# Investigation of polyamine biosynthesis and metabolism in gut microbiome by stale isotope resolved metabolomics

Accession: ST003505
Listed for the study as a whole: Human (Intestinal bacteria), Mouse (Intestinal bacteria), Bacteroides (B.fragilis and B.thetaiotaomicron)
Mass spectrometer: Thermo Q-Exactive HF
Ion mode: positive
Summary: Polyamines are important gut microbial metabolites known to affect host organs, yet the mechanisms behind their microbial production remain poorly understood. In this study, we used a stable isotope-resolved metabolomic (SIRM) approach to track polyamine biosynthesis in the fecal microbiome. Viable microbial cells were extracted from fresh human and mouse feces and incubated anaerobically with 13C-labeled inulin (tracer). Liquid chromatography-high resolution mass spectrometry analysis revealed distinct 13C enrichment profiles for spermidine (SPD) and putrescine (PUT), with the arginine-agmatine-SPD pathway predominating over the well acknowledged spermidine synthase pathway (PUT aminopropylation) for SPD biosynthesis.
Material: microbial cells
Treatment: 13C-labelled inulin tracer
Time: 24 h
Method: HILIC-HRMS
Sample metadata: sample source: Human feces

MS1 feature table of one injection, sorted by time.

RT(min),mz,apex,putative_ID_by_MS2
12.62,102.1281,2.8e7,
12.62,74.0607,3.1e6,
12.65,102.1280,3.2e7,
12.75,74.0607,3.2e6,
12.75,74.0971,2.7e6,
12.86,102.1281,2.5e7,
12.87,74.0971,2.4e6,
12.87,74.0607,3.4e6,
12.87,80.0501,2.5e6,
12.89,74.0971,2.4e6,
12.93,114.0915,4.5e6,
12.94,102.1281,2.4e7,
12.97,114.0915,3.9e6,
13.00,102.1280,2.2e7,
13.00,114.0915,5.0e6,
13.00,74.0971,2.5e6,
13.04,74.0607,2.2e6,
13.12,74.0971,2.2e6,
13.24,102.1281,2.0e7,
13.24,74.0607,2.5e6,
13.38,102.1281,2.5e7,
13.38,74.0607,2.3e6,
13.47,102.1281,2.8e7,
13.47,114.0915,6.2e6,
13.47,74.0607,4.1e6,
13.48,74.0971,3.1e6,
13.51,74.0971,2.3e6,
13.59,74.0607,2.5e6,
13.62,254.1609,9.2e6,
13.64,102.1281,2.7e7,
13.64,114.0916,6.0e6,
13.64,74.0608,3.7e6,
13.64,80.0501,2.7e6,
13.79,74.0607,2.9e6,
13.81,102.1281,2.7e7,
13.81,114.0915,5.0e6,
13.85,102.1280,2.7e7,
13.85,74.0607,3.4e6,
13.85,74.0971,2.8e6,
13.98,133.0971,5.4e6,
13.98,74.0971,2.4e6,
13.99,102.1280,2.1e7,
14.06,74.0608,2.3e6,
14.09,74.0971,2.2e6,
14.09,102.1281,2.0e7,
14.14,102.1281,2.8e7,
14.14,114.0915,5.7e6,
14.14,74.0607,3.6e6,
14.14,74.0971,3.1e6,
14.14,80.0501,2.5e6,
14.17,74.0971,2.5e6,
14.24,74.0607,2.6e6,
14.34,102.1281,2.1e7,
14.34,114.0915,5.1e6,
14.34,74.0971,2.3e6,
14.35,74.0607,2.7e6,
14.37,74.0607,2.5e6,
14.41,102.1280,2.4e7,
14.41,74.0971,2.6e6,
14.41,73.0655,2.2e6,
14.42,74.0607,2.5e6,
14.50,102.1280,2.4e7,
14.50,114.0915,4.9e6,
14.50,74.0971,2.7e6,
14.50,80.0501,2.3e6,
14.52,74.0607,2.8e6,
14.56,102.1281,2.2e7,
14.59,114.0915,5.2e6,
14.64,74.0607,2.7e6,
14.68,74.0607,2.6e6,
14.70,102.1281,2.6e7,
14.70,74.0971,2.9e6,
14.73,74.0607,3.4e6,
14.73,74.0971,2.7e6,
14.78,102.1280,2.8e7,
14.78,114.0915,5.6e6,
14.78,74.0971,3.0e6,
14.78,80.0501,2.5e6,
14.93,102.1280,2.7e7,
14.95,114.0915,5.1e6,C6H12NO+
14.97,84.0813,5.2e6,
14.97,74.0971,2.4e6,
15.00,102.1280,2.1e7,
15.01,84.0813,8.4e6,
15.10,84.0813,2.2e7,
15.10,74.0607,4.3e6,
15.10,80.0501,3.2e6,
15.10,102.0916,3.2e6,C5H12NO+
15.10,74.0971,3.0e6,
15.10,73.0655,2.6e6,
15.11,147.1126,4.1e7,
15.15,128.0706,7.2e6,C6H10NO2+
15.15,130.0862,1.1e7,C6H12NO2+
15.19,84.0813,1.0e7,
15.21,74.0607,2.8e6,
15.21,102.0917,2.4e6,C5H12NO+
15.21,74.0971,2.4e6,
15.23,84.0813,1.4e7,
15.24,102.1280,2.0e7,
15.25,84.0813,1.2e7,
15.30,102.1281,2.7e7,
15.31,84.0813,7.6e6,
15.36,74.0607,2.6e6,
15.38,102.1281,2.5e7,
15.43,74.0607,2.6e6,
15.46,74.0971,2.5e6,
15.48,84.0813,3.2e6,
15.48,102.1280,2.1e7,
15.48,74.0971,2.5e6,
15.53,84.0813,2.3e6,
15.53,175.1188,8.2e6,
15.55,130.0974,2.5e6,
15.56,102.1280,2.7e7,
15.56,114.0915,6.9e6,C6H12NO+
15.56,74.0607,3.8e6,
15.56,74.0971,3.1e6,
15.56,80.0501,2.8e6,
15.61,130.0974,3.7e6,
15.63,74.0971,2.4e6,
15.63,102.1280,2.0e7,
15.69,102.1281,1.7e7,
15.72,175.1188,4.2e7,
15.73,73.0655,2.6e6,
15.73,130.0975,1.2e7,
15.73,127.0979,4.8e6,C5H11N4+
15.73,74.0607,4.5e6,
15.73,74.0971,4.1e6,
15.73,112.0871,3.7e6,C5H10N3+
15.73,80.0501,3.3e6,
15.73,70.0659,3.2e6,
15.73,129.1135,2.5e6,
15.73,103.1313,2.5e6,
15.77,74.0971,2.5e6,
15.84,102.1281,2.8e7,
15.84,74.0971,3.2e6,
15.90,102.1281,2.3e7,
15.90,74.0607,3.1e6,
15.92,114.0916,3.6e6,
15.95,130.0975,5.6e6,
15.97,175.1188,1.8e7,
15.97,130.0975,4.2e6,
15.99,74.0971,2.5e6,
16.05,74.0971,2.3e6,
16.05,114.0915,5.4e6,C6H12NO+
16.13,73.0655,2.3e6,
16.15,102.1280,2.5e7,
16.15,74.0607,3.2e6,
16.15,74.0971,2.9e6,
16.15,80.0501,2.3e6,
16.17,74.0971,2.6e6,
16.18,74.0607,2.6e6,
16.23,102.1280,2.5e7,
16.23,74.0971,3.0e6,
16.23,80.0500,2.5e6,
16.24,74.0607,3.1e6,
16.25,102.1280,2.5e7,
16.30,74.0971,3.0e6,
16.35,102.1280,1.8e7,
16.39,74.0607,3.4e6,
16.40,102.1280,3.3e7,
16.40,114.0915,6.4e6,C6H12NO+
16.40,74.0971,3.9e6,
16.40,73.0655,2.2e6,
16.43,103.1313,2.2e6,
16.49,74.0607,3.3e6,
16.49,74.0971,3.0e6,
16.51,102.1280,2.6e7,
16.59,74.0971,2.5e6,
16.64,73.0655,2.3e6,
16.64,102.1280,2.5e7,
16.64,74.0971,2.9e6,
16.70,74.0607,2.4e6,
16.73,102.1280,1.9e7,
16.75,74.0607,2.3e6,
16.77,102.1280,1.8e7,
16.82,74.0971,2.8e6,
16.84,102.1280,2.8e7,
16.84,114.0915,5.5e6,
16.84,74.0607,3.6e6,
16.84,74.0971,3.3e6,
16.84,80.0500,2.5e6,
16.92,74.0607,3.1e6,
16.97,102.1280,2.9e7,
16.97,74.0971,3.3e6,
16.98,114.0915,6.1e6,
16.98,74.0971,3.0e6,
16.99,74.0607,3.6e6,
17.03,102.1280,2.5e7,
17.04,74.0971,2.6e6,
17.10,74.0971,2.3e6,
17.10,102.1280,2.7e7,
17.10,73.0655,2.2e6,
17.10,80.0501,2.2e6,
17.12,74.0607,2.6e6,
17.13,74.0971,3.2e6,
17.21,102.1280,2.4e7,
17.21,74.0971,2.8e6,
17.28,102.1280,2.6e7,
17.28,74.0607,3.1e6,
17.29,74.0971,3.0e6,
17.36,74.0607,2.7e6,
17.40,102.1280,2.3e7,
17.43,114.0915,5.1e6,
17.43,74.0971,3.2e6,
17.47,102.1280,2.5e7,
17.47,74.0971,3.0e6,
17.48,74.0607,3.0e6,
17.57,74.0607,2.5e6,
17.60,102.1280,2.5e7,
17.60,74.0607,2.9e6,
17.65,74.0972,2.3e6,
17.66,80.0501,2.5e6,
17.66,73.0655,2.5e6,
17.66,114.0915,5.6e6,
17.66,74.0607,3.6e6,
17.66,74.0971,3.4e6,
17.72,74.0607,3.0e6,
17.73,114.0915,4.8e6,
17.73,74.0971,3.0e6,
17.80,102.1280,2.1e7,
17.83,114.0915,4.5e6,
17.83,74.0971,2.7e6,
17.83,74.0607,2.3e6,
17.87,102.1280,1.9e7,
18.02,102.1281,2.9e7,
18.02,74.0971,3.4e6,
18.02,80.0501,2.3e6,
18.08,74.0607,2.9e6,
18.08,74.0971,2.8e6,
18.11,74.0607,2.3e6,
18.13,102.1280,2.5e7,
18.14,74.0971,2.5e6,
18.16,114.0915,4.9e6,C6H12NO+
18.16,74.0971,2.9e6,
18.16,74.0607,2.8e6,
18.20,74.0607,2.4e6,
18.20,102.1280,1.9e7,
18.26,102.1281,2.4e7,
18.26,114.0915,4.3e6,C6H12NO+
18.26,74.0971,2.8e6,
18.29,74.0971,2.4e6,
18.31,102.1280,2.6e7,
18.31,74.0607,3.1e6,
18.52,74.0972,2.3e6,
18.52,102.1280,3.0e7,
18.52,73.0655,2.4e6,
18.53,74.0971,3.0e6,
18.55,114.0915,4.8e6,
18.59,102.1280,2.1e7,
18.59,74.0971,2.8e6,
18.63,102.1280,2.4e7,
18.64,74.0607,3.0e6,
18.68,74.0971,2.8e6,
18.70,74.0971,2.2e6,
18.72,102.1280,2.5e7,
18.75,74.0607,2.2e6,
18.77,74.0971,2.2e6,
18.80,102.1280,2.3e7,
18.81,74.0971,2.7e6,
18.81,74.0607,2.5e6,
18.90,102.1280,2.1e7,
18.90,74.0971,2.5e6,
18.90,74.0607,2.3e6,
18.95,74.0607,2.2e6,
19.00,74.0607,2.6e6,
19.05,74.0607,2.6e6,
19.07,74.0971,2.4e6,
19.07,74.0607,2.7e6,
19.08,74.0971,3.4e6,
19.09,102.1280,3.0e7,
19.09,114.0915,5.3e6,
19.09,73.0655,2.6e6,
19.09,80.0501,2.5e6,
19.18,102.1280,2.2e7,
19.19,74.0971,2.3e6,
19.24,74.0971,2.5e6,
19.24,102.1280,2.1e7,
19.29,102.1280,2.4e7,
19.29,74.0971,2.7e6,
19.29,74.0607,2.6e6,
19.31,74.0971,2.5e6,
19.36,114.0915,6.3e6,
19.36,74.0971,4.1e6,
19.36,74.0607,3.9e6,
19.36,80.0500,2.7e6,
19.36,103.1313,2.5e6,
19.40,102.1280,2.4e7,
19.40,74.0971,2.7e6,
19.43,102.1280,2.1e7,
19.47,74.0971,2.7e6,
19.55,74.0607,2.6e6,
19.55,102.1280,2.2e7,
19.61,102.1280,2.5e7,
19.61,74.0971,3.0e6,
19.61,74.0607,2.8e6,
19.68,102.1280,3.3e7,
19.68,114.0915,5.4e6,
19.68,74.0971,3.8e6,
19.68,74.0607,3.7e6,
19.68,73.0655,2.7e6,
19.73,128.9535,3.6e6,
19.77,102.1280,2.0e7,
19.78,102.1280,3.0e7,
19.78,74.0971,3.0e6,
19.88,62.9825,5.1e6,
19.89,102.1280,2.7e7,
19.89,168.9458,9.7e6,
19.89,114.0915,5.1e6,
19.94,114.0915,4.4e6,
19.94,73.0655,2.2e6,
19.96,128.9535,6.5e7,
19.96,234.9175,1.2e7,
19.96,168.9458,1.2e7,
19.96,274.9099,6.1e6,
19.96,296.9178,2.6e6,
20.01,62.9826,4.9e6,
20.03,318.8997,3.2e6,
20.03,74.0607,3.0e6,
20.08,102.1280,2.5e7,
20.08,62.9825,7.9e6,
20.08,74.0971,2.6e6,
20.08,73.0655,2.4e6,
20.08,340.8815,2.3e6,
20.11,102.1280,1.6e7,
20.18,62.9825,3.6e6,
20.20,102.1280,1.8e7,
20.23,114.0915,4.4e6,
20.25,102.1281,2.5e7,
20.28,74.0971,2.8e6,
20.28,74.0607,2.3e6,
20.32,74.0607,2.2e6,
20.33,114.0915,4.9e6,
20.35,74.0971,2.2e6,
20.37,102.1281,1.8e7,
20.42,102.1281,2.4e7,
20.42,74.0607,2.6e6,
20.44,74.0971,2.5e6,
20.51,114.0915,3.2e6,
20.54,102.1280,1.9e7,
20.59,74.0971,2.8e6,
20.66,102.1281,2.5e7,
20.66,114.0915,4.2e6,
20.66,74.0607,2.7e6,
20.70,94.9300,2.9e6,
20.71,74.0607,2.3e6,
20.72,102.1280,2.9e7,
20.72,74.0971,3.2e6,
20.72,176.8752,3.2e6,
20.77,94.9300,3.0e6,
20.80,102.1281,2.2e7,
20.86,102.1281,2.0e7,
20.91,74.0971,2.4e6,
20.91,74.0607,2.2e6,
20.94,74.0971,2.4e6,
20.96,114.0915,4.3e6,
20.97,102.1281,2.2e7,
20.99,212.0949,5.1e6,
20.99,114.0915,4.0e6,
21.01,102.1281,1.8e7,
